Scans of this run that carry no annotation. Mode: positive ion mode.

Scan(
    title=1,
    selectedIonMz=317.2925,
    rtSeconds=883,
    x=[60.0451, 88.0761, 102.0916, 107.0495, 107.0857, 109.1013, 137.0958, 147.0806, 149.0960, 150.0992, 163.1117, 212.2370, 253.1953, 256.2631, 257.2664, 271.2052, 299.1996, 300.2892],
    height=[3, 10, 5, 2, 2, 4, 2, 2, 21, 2, 3, 3, 4, 100, 9, 7, 2, 8]
)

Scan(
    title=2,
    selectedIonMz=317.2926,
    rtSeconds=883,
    x=[60.0450, 88.0762, 95.0859, 102.0917, 107.0857, 109.1013, 137.0963, 147.0802, 147.1168, 149.0961, 163.1116, 189.1272, 212.2369, 253.1954, 256.2632, 257.2666, 271.2054, 300.2895],
    height=[3, 10, 2, 5, 2, 5, 2, 2, 3, 22, 3, 3, 2, 4, 100, 10, 9, 8]
)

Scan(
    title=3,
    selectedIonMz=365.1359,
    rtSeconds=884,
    x=[67.0549, 69.0705, 81.0704, 83.0860, 93.0702, 95.0859, 107.0859, 109.1015, 121.1013, 123.0806, 133.1011, 179.1430, 301.2928, 306.2426, 307.2628, 363.2141, 363.2888, 363.3304],
    height=[27, 33, 47, 25, 20, 53, 28, 35, 19, 19, 23, 44, 22, 31, 100, 48, 23, 31]
)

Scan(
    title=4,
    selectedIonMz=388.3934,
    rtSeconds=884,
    x=[67.0548, 70.0657, 81.0703, 83.0859, 95.0859, 105.0702, 109.1013, 115.0868, 121.1016, 133.1015, 174.1273, 175.0157, 184.0734, 214.1588, 215.1623, 331.1282, 371.2551, 388.3933],
    height=[13, 11, 18, 10, 21, 34, 14, 38, 10, 11, 14, 15, 32, 100, 19, 13, 10, 12]
)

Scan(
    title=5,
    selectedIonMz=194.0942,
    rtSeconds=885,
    x=[67.0548, 81.0341, 81.0704, 93.0703, 95.0495, 95.0858, 96.0528, 107.0859, 121.0285, 123.0805, 133.1011, 135.1168, 139.0389, 149.0596, 149.1322, 167.0701, 168.0734, 174.1275],
    height=[3, 2, 5, 3, 61, 2, 2, 1, 4, 11, 2, 3, 3, 21, 2, 100, 4, 1]
)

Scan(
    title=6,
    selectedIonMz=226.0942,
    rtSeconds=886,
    x=[59.0318, 61.0111, 67.0549, 69.0705, 73.0474, 75.0266, 77.0423, 79.0215, 81.0704, 83.0860, 91.0578, 93.0370, 95.0859, 97.1015, 100.0580, 105.0734, 114.0736, 119.0889],
    height=[37, 32, 8, 14, 39, 50, 95, 23, 10, 12, 100, 81, 11, 14, 11, 30, 8, 8]
)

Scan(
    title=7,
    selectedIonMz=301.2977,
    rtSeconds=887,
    x=[88.0762, 95.0860, 109.1015, 123.1170, 131.0855, 133.1012, 147.1168, 159.1169, 171.0138, 173.1325, 199.1483, 211.1480, 212.1514, 253.1949, 254.1983, 255.2105, 256.2144, 256.2632],
    height=[16, 22, 49, 31, 18, 56, 25, 30, 18, 38, 22, 31, 20, 64, 60, 100, 21, 37]
)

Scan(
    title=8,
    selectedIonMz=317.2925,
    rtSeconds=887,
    x=[88.0762, 95.0860, 107.0859, 109.1014, 123.1170, 149.0961, 163.1116, 189.1271, 197.1324, 215.1429, 243.2106, 253.1950, 256.2633, 257.2669, 271.2054, 272.2091, 299.2002, 300.2898],
    height=[9, 6, 7, 12, 7, 30, 16, 12, 7, 18, 7, 21, 100, 10, 46, 10, 10, 8]
)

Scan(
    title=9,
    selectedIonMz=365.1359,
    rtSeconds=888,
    x=[67.0549, 69.0706, 81.0705, 83.0861, 93.0703, 95.0860, 107.0859, 109.1015, 119.0858, 121.1014, 123.0806, 133.1013, 179.1430, 306.2427, 307.2631, 363.2146, 363.2898, 363.3315],
    height=[33, 43, 60, 26, 27, 62, 37, 43, 27, 27, 27, 29, 53, 55, 100, 57, 32, 27]
)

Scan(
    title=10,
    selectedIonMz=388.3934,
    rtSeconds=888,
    x=[67.0549, 69.0706, 81.0704, 83.0861, 91.0547, 93.0703, 95.0860, 105.0702, 109.1016, 115.0869, 174.1278, 175.0155, 184.0732, 214.1589, 215.1622, 331.1284, 375.2420, 388.3927],
    height=[8, 8, 14, 8, 9, 8, 13, 22, 9, 22, 15, 9, 22, 100, 20, 8, 9, 11]
)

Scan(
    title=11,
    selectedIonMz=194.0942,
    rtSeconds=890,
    x=[67.0548, 81.0704, 93.0703, 95.0495, 121.0284, 123.0805, 131.0731, 134.0964, 138.0806, 139.0388, 149.0596, 158.0963, 159.1043, 166.1121, 167.0701, 168.0735, 168.1092, 174.1275],
    height=[2, 4, 3, 61, 3, 10, 3, 3, 7, 3, 21, 2, 7, 4, 100, 5, 5, 8]
)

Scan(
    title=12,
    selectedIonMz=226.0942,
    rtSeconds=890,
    x=[59.0318, 61.0111, 67.0549, 69.0705, 73.0474, 75.0266, 77.0423, 79.0215, 81.0703, 83.0860, 91.0578, 93.0370, 95.0859, 97.1015, 100.0580, 105.0734, 114.0736, 119.0888],
    height=[44, 34, 7, 15, 43, 57, 97, 23, 8, 13, 100, 78, 9, 15, 11, 31, 8, 8]
)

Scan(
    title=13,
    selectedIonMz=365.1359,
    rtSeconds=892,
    x=[67.0548, 69.0705, 81.0704, 83.0860, 93.0703, 95.0859, 107.0858, 109.1013, 121.1013, 123.0805, 133.1011, 179.1429, 271.2822, 306.2424, 307.2628, 363.2145, 363.2887, 363.3311],
    height=[22, 26, 39, 16, 17, 35, 25, 24, 21, 17, 17, 34, 40, 40, 53, 29, 20, 100]
)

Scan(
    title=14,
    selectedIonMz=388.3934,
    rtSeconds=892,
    x=[57.0706, 67.0549, 71.0861, 81.0704, 91.0546, 93.0702, 95.0860, 105.0700, 109.1014, 115.0869, 174.1275, 184.0732, 199.1346, 214.1588, 215.1621, 284.2944, 375.2422, 388.3895],
    height=[6, 7, 7, 10, 7, 6, 11, 12, 7, 13, 11, 16, 7, 100, 20, 38, 7, 9]
)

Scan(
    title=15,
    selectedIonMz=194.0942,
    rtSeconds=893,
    x=[67.0548, 81.0704, 93.0702, 95.0495, 121.0285, 123.0805, 135.1168, 138.0806, 139.0388, 149.0596, 158.0964, 159.1037, 166.1118, 167.0701, 168.0735, 168.1093, 173.1197, 174.1275],
    height=[2, 3, 3, 60, 3, 10, 2, 4, 3, 21, 4, 4, 2, 100, 5, 3, 2, 6]
)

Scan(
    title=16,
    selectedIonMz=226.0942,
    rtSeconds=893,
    x=[59.0318, 61.0110, 69.0705, 73.0473, 75.0266, 77.0422, 79.0215, 83.0859, 91.0577, 93.0369, 95.0162, 95.0858, 97.1014, 100.0579, 105.0733, 114.0734, 116.0527, 119.0888],
    height=[33, 25, 13, 36, 45, 93, 28, 12, 100, 88, 9, 8, 14, 13, 31, 10, 9, 9]
)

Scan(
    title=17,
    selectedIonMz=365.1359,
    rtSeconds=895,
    x=[67.0549, 69.0705, 81.0704, 83.0860, 93.0703, 95.0859, 107.0858, 109.1014, 121.1013, 123.0806, 133.1011, 168.9809, 179.1429, 271.2822, 306.2424, 307.2632, 363.2150, 363.3310],
    height=[28, 33, 43, 22, 24, 48, 27, 32, 25, 21, 25, 26, 41, 39, 66, 56, 22, 100]
)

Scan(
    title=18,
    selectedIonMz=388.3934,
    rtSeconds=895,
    x=[70.0658, 81.0704, 88.0762, 95.0860, 102.0915, 105.0701, 109.1014, 115.0869, 132.1016, 174.1272, 184.0735, 199.1343, 214.1588, 215.1622, 284.2945, 328.3205, 372.3468, 388.3903],
    height=[4, 4, 6, 5, 3, 5, 4, 4, 3, 5, 7, 3, 43, 8, 100, 62, 11, 4]
)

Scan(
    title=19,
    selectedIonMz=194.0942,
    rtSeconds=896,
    x=[67.0548, 81.0704, 93.0703, 95.0496, 95.0858, 121.0286, 123.0806, 135.1169, 138.0808, 139.0388, 149.0597, 158.0963, 159.1037, 166.1121, 167.0702, 168.0735, 168.1095, 174.1275],
    height=[2, 4, 3, 62, 2, 4, 11, 3, 3, 3, 21, 3, 3, 3, 100, 5, 3, 5]
)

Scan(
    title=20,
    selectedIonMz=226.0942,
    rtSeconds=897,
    x=[59.0318, 61.0111, 67.0548, 69.0705, 71.0861, 73.0474, 75.0267, 77.0423, 79.0215, 81.0704, 83.0860, 91.0578, 93.0371, 95.0859, 97.1016, 100.0581, 105.0734, 114.0736],
    height=[52, 35, 10, 16, 8, 51, 65, 100, 24, 13, 15, 99, 81, 12, 18, 11, 33, 8]
)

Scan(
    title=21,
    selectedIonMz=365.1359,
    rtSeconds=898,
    x=[67.0549, 69.0705, 81.0704, 83.0861, 93.0703, 95.0859, 97.1016, 107.0859, 109.1015, 121.1013, 133.1010, 179.1429, 271.2822, 306.2425, 307.2636, 363.2155, 363.2885, 363.3305],
    height=[42, 59, 72, 36, 33, 71, 36, 50, 49, 42, 40, 65, 39, 100, 77, 34, 38, 94]
)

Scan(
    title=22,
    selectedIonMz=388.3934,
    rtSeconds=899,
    x=[70.0656, 81.0700, 88.0761, 91.0544, 95.0856, 105.0702, 132.1021, 146.1173, 174.1271, 184.0733, 199.1346, 214.1589, 215.1620, 284.2945, 328.3206, 371.2560, 372.3469, 388.3914],
    height=[2, 2, 2, 2, 2, 2, 3, 3, 2, 2, 2, 21, 4, 30, 100, 2, 4, 2]
)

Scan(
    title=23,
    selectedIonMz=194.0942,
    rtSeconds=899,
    x=[81.0704, 91.0581, 93.0703, 95.0495, 95.0859, 121.0284, 123.0805, 131.0730, 135.1167, 139.0390, 149.0597, 158.0964, 166.1120, 167.0702, 168.0735, 173.1196, 173.1356, 174.1276],
    height=[6, 8, 3, 62, 3, 4, 11, 3, 3, 3, 21, 6, 4, 100, 4, 4, 4, 4]
)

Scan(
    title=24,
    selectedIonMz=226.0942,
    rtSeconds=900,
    x=[59.0318, 61.0111, 67.0548, 69.0705, 73.0474, 75.0266, 77.0422, 79.0215, 81.0703, 83.0860, 91.0578, 93.0370, 95.0858, 97.1015, 100.0580, 105.0733, 114.0734, 119.0888],
    height=[56, 38, 8, 14, 55, 67, 100, 23, 9, 11, 99, 77, 8, 14, 10, 34, 7, 8]
)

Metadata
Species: Glycine max
MS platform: Q Exactive
Method: positive ion mode, Q Exactive, MS2
Project: Glycine max (soybean)-MS2
Keywords: Soybean
